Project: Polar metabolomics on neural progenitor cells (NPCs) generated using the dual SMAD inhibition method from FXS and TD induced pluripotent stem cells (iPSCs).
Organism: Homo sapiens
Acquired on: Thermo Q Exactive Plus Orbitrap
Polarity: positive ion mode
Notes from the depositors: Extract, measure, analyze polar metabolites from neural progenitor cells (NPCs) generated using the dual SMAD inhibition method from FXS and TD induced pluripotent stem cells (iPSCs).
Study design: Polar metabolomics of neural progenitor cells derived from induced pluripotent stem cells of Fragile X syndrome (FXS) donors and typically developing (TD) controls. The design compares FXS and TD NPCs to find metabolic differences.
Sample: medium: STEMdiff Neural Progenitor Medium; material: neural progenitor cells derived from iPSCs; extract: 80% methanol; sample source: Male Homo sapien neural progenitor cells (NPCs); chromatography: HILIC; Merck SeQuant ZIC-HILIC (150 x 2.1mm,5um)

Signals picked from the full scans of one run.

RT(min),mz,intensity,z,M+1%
4.48,182.056,6.7e4,-,-
4.50,101.071,4.6e5,-,-
4.50,220.091,2.1e5,-,-
4.50,87.056,1.7e5,-,-
4.50,120.102,1.6e5,-,-
4.50,75.056,1.3e5,-,-
4.50,83.086,1.2e5,-,-
4.50,325.094,1.2e5,-,-
4.50,283.114,1.1e5,-,-
4.50,733.556,9.9e4,-,-
4.50,284.170,8.5e4,-,-
4.52,277.199,4.2e5,-,-
4.52,346.073,3.4e5,1,14
4.52,138.066,2.4e5,-,-
4.52,223.125,1.5e5,-,-
4.52,469.196,1.4e5,-,-
4.52,85.040,1.3e5,-,-
4.52,96.045,1.2e5,-,-
4.52,172.169,1.1e5,-,-
4.52,259.077,1.1e5,-,-
4.52,154.086,8.1e4,-,-
4.52,181.108,6.8e4,-,-
4.52,101.116,6.7e4,-,-
4.52,304.074,6.7e4,-,-
4.52,113.091,6.5e4,-,-
4.55,264.082,4.3e5,-,-
4.55,166.072,4.1e5,-,-
4.55,267.077,3.0e5,-,-
4.55,246.099,1.4e5,-,-
4.55,335.174,1.3e5,-,-
4.55,483.193,1.3e5,-,-
4.55,210.134,9.5e4,-,-
4.55,170.092,9.3e4,-,-
4.55,105.074,8.1e4,-,-
4.55,290.153,7.7e4,-,-
4.55,170.118,7.3e4,-,-
4.57,178.053,2.5e5,-,-
4.57,174.128,2.3e5,-,-
4.57,220.154,1.6e5,-,-
4.57,218.541,1.5e5,-,-
4.57,72.045,1.1e5,-,-
4.57,112.076,9.0e4,-,-
4.59,84.056,2.0e5,-,-
4.59,362.211,1.3e5,-,-
4.59,161.082,9.2e4,-,-
4.59,115.063,8.9e4,-,-
4.59,136.048,6.9e4,-,-
4.59,308.091,6.7e4,-,-
4.59,76.076,5.1e4,-,-
4.62,368.153,7.3e4,-,-
4.62,377.229,6.9e4,-,-
4.62,207.124,5.3e4,-,-
4.62,186.113,4.7e4,-,-
4.64,122.071,6.5e5,-,-
4.64,137.082,3.1e5,-,-
4.64,345.087,1.4e5,-,-
4.64,142.086,1.3e5,-,-
4.64,168.113,7.3e4,-,-
4.64,239.128,6.3e4,-,-
4.64,424.051,5.7e4,-,-
4.64,197.154,5.5e4,-,-
4.64,221.136,4.6e4,-,-
4.67,83.061,6.3e5,-,-
4.67,100.051,2.6e5,-,-
4.67,306.264,2.4e5,-,-
4.67,237.090,2.3e5,-,-
4.67,326.146,1.8e5,-,-
4.67,186.222,1.2e5,-,-
4.67,258.170,1.0e5,-,-
4.67,215.103,6.6e4,-,-
4.67,165.091,5.6e4,-,-
4.69,146.980,5.7e5,-,-
4.69,176.029,1.6e5,-,-
4.69,144.138,1.3e5,-,-
4.69,167.107,9.5e4,-,-
4.69,182.081,7.0e4,-,-
4.69,113.060,6.4e4,-,-
4.69,133.076,6.2e4,-,-
4.69,228.123,5.9e4,-,-
4.71,146.081,6.2e5,1,10
4.71,240.084,7.9e4,-,-
4.71,103.087,6.8e4,-,-
4.74,298.114,1.6e5,-,-
4.74,235.080,9.4e4,-,-
4.74,210.197,5.2e4,-,-
4.76,407.269,2.3e5,-,-
4.76,166.107,1.6e5,-,-
4.76,128.082,1.4e5,-,-
4.76,121.065,8.8e4,-,-
4.76,89.060,8.3e4,-,-
4.76,225.196,6.9e4,-,-
4.76,226.180,6.5e4,-,-
4.76,200.201,6.0e4,-,-
4.76,226.122,5.6e4,-,-
4.78,136.087,4.1e5,-,-
4.78,200.092,2.5e5,-,-
4.78,148.076,1.4e5,-,-
4.78,192.087,1.3e5,-,-
4.78,229.154,9.8e4,-,-
4.78,149.071,9.7e4,-,-
